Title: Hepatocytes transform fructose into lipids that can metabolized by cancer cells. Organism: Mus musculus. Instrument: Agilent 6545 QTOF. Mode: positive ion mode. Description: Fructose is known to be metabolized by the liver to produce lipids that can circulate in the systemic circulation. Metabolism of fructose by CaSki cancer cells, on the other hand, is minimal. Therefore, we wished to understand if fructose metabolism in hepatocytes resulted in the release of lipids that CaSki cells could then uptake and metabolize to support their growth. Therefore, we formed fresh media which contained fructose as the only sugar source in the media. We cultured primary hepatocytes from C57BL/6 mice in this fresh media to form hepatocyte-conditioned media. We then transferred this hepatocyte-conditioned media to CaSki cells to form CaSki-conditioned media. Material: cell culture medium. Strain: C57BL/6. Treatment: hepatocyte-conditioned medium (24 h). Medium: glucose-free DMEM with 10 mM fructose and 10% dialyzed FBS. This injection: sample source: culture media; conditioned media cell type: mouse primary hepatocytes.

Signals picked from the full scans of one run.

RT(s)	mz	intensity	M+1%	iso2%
64	515.4	6.3e2	-	-
65	748.8	1.4e3	-	-
71	748.8	1.1e3	-	-
75	293.1	6.9e2	-	-
75	485.4	3.1e3	35	-
76	384.8	2.5e3	21	-
76	385.3	1.1e3	-	-
76	990.4	3.4e3	40	11
76	1149.3	2.8e3	41	17
77	973.3	3.1e3	38	13
77	1171.3	1.4e3	45	-
77	995.3	1.3e3	44	-
78	176.1	3.1e3	-	-
78	370.2	6.8e2	-	-
78	258.1	2.2e4	8	2
78	202.2	5.4e3	-	-
78	159.1	3.4e3	14	-
78	184.1	1.5e3	-	-
78	239.2	7.6e2	-	-
79	192.2	3.9e3	9	27
79	175.1	9.2e2	-	-
79	166.1	7.9e2	-	-
79	171.1	6.9e2	-	-
79	316.2	3.1e3	35	-
79	165.1	2.1e3	-	-
79	182.1	1.7e3	-	-
79	185.1	1.6e3	-	-
79	315.1	1.4e3	-	-
79	242.9	1.4e3	-	-
79	165.1	1.2e3	-	-
79	151.1	1.0e3	-	-
79	196.1	7.3e2	-	-
79	198.1	6.8e2	-	-
79	150.1	6.7e2	-	-
79	192.1	6.6e2	-	-
80	202.2	6.7e3	-	-
80	175.1	3.9e3	-	-
80	154.1	1.8e3	-	-
80	169.1	1.5e3	-	-
80	166.1	1.3e3	-	-
80	169.1	1.3e3	-	-
80	167.1	1.3e3	-	-
80	153.1	7.6e2	-	-
80	179.1	6.9e2	-	-
80	174.1	6.7e2	-	-
80	169.1	6.3e2	-	-
80	203.1	1.0e4	9	7
80	166.1	6.1e3	19	9
80	191.1	2.1e3	-	-
80	180.1	1.6e3	-	-
80	154.1	1.6e3	-	-
80	188.1	1.3e3	-	-
80	302.2	9.9e2	-	-
80	242.1	6.5e2	-	-
81	349.2	2.3e3	-	-
81	344.2	2.2e3	-	-
81	176.1	1.8e3	-	-
81	174.1	1.8e3	-	-
81	194.1	1.2e3	-	-
81	160.1	7.9e2	-	-
81	195.1	6.6e2	-	-
81	652.4	6.5e2	-	-
81	193.2	6.4e2	-	-
81	433.3	6.3e2	-	-
81	275.1	2.4e3	-	-
81	319.1	1.7e3	-	-
81	217.0	1.1e3	-	-
81	183.1	7.8e2	-	-
81	150.1	6.9e2	-	-
81	159.1	6.2e2	-	-
81	267.2	6.2e2	-	-
81	163.1	6.1e2	-	-
82	231.1	2.5e3	17	-
82	153.1	1.8e3	-	-
82	564.4	1.2e3	40	-
82	297.1	1.1e3	-	-
82	363.2	9.1e2	-	-
82	425.2	7.1e2	-	-
82	280.1	7.5e3	9	-
82	305.2	6.6e3	-	-
82	344.2	3.3e3	-	-
82	214.1	1.5e3	22	-
82	219.1	1.4e3	-	-
82	253.1	1.2e3	-	-
82	221.0	1.2e3	-	-
82	197.1	1.0e3	-	-
83	191.0	2.4e3	-	-
83	226.0	1.2e3	-	-
83	152.1	9.6e2	-	-
83	300.2	7.3e2	-	-
83	181.2	6.9e2	-	-
83	203.1	4.7e3	-	-
83	569.3	9.7e2	-	-
83	608.4	8.7e2	40	-
83	383.1	7.0e2	-	-
84	162.1	4.9e3	-	-
84	164.0	1.9e3	-	-
84	525.3	1.5e3	17	-
84	415.3	1.2e3	-	-
84	195.1	9.4e2	-	-
84	155.2	7.9e2	-	-
84	363.2	7.0e2	-	-
84	220.1	6.8e2	-	-
84	176.1	1.5e4	6	2
84	393.2	7.0e3	19	-
84	437.2	4.9e3	17	-
84	476.3	3.3e3	25	-
84	481.3	2.8e3	21	-
84	312.0	2.6e3	-	-
84	520.3	2.1e3	33	-
84	235.2	1.1e3	-	-
84	298.0	9.2e2	-	-
84	183.1	9.1e2	-	-
84	423.2	6.9e2	-	-
84	467.2	6.0e2	-	-
84	249.1	5.9e2	-	-
85	349.2	1.2e4	14	-
85	432.3	4.8e3	21	-
85	210.1	4.4e3	11	-
85	227.0	2.5e3	-	-
85	397.1	1.4e3	-	-
85	200.0	1.2e3	-	-
85	379.2	1.2e3	-	-
85	219.1	1.1e3	-	-
85	230.1	7.9e2	-	-
85	305.2	1.5e4	14	3
85	388.3	5.8e3	19	-
85	167.1	2.1e3	-	-
85	274.1	1.8e3	-	-
85	335.2	1.1e3	-	-
85	291.1	1.0e3	-	-
85	356.1	7.9e2	-	-
85	385.3	6.1e2	-	-
86	261.1	1.4e4	12	11
86	316.2	1.3e4	19	5
86	283.2	8.4e3	13	-
86	344.2	5.7e3	14	13
86	327.2	5.5e3	17	12
86	371.2	2.2e3	-	-
86	245.1	1.2e3	-	-
86	384.8	1.1e3	-	-
86	271.0	1.0e3	-	-
86	247.1	6.5e2	-	-
86	453.2	6.4e2	-	-
86	217.1	1.4e4	8	-
86	239.1	4.5e3	20	-
86	300.2	1.9e3	22	-
86	195.1	1.7e3	-	-
86	365.2	1.7e3	-	-
86	190.1	1.6e3	-	-
86	173.1	1.6e3	-	-
86	321.1	1.3e3	-	-
86	177.1	1.1e3	-	-
86	216.1	9.4e2	-	-
86	409.2	9.1e2	-	-
86	155.1	7.4e2	-	-
87	152.1	3.1e4	8	-
87	170.1	1.7e4	7	3
87	277.1	1.4e3	-	-
88	297.2	6.1e2	-	-
89	264.9	7.2e2	-	-
90	289.2	6.1e2	-	-
91	294.2	7.5e2	-	-
91	599.4	1.0e4	28	7
91	513.4	1.1e3	-	-
91	242.9	1.1e3	-	-
92	153.1	6.9e2	-	-
92	441.8	3.9e3	19	-
92	442.3	2.0e3	-	-
92	882.6	1.5e3	66	-
92	440.9	9.4e2	-	-
93	526.4	4.2e3	25	-
93	156.1	3.1e3	12	-
93	526.9	2.6e3	-	-
93	351.2	9.6e2	-	-
93	192.2	6.1e2	-	-
94	165.1	1.3e3	-	-
94	405.1	1.9e3	-	-
94	215.1	1.2e3	-	-
94	166.1	1.2e3	-	-
95	389.1	1.6e3	18	-
95	454.2	8.1e2	-	-
96	206.2	7.1e2	-	-
96	232.1	5.9e2	-	-
96	367.1	7.7e4	15	4
96	160.0	6.6e3	6	-
96	217.1	1.9e3	-	-
96	220.0	1.1e3	-	-
96	208.1	1.0e3	-	-
96	202.0	9.9e2	-	-
96	309.1	7.8e2	-	-
96	468.3	6.0e2	-	-
96	176.1	6.0e2	-	-
96	349.1	5.9e2	-	-
97	335.1	9.7e3	19	7
97	273.2	1.3e3	-	-
97	203.1	1.0e3	-	-
97	616.8	7.4e2	-	-
97	234.1	6.2e2	-	-
97	430.2	2.8e3	32	-
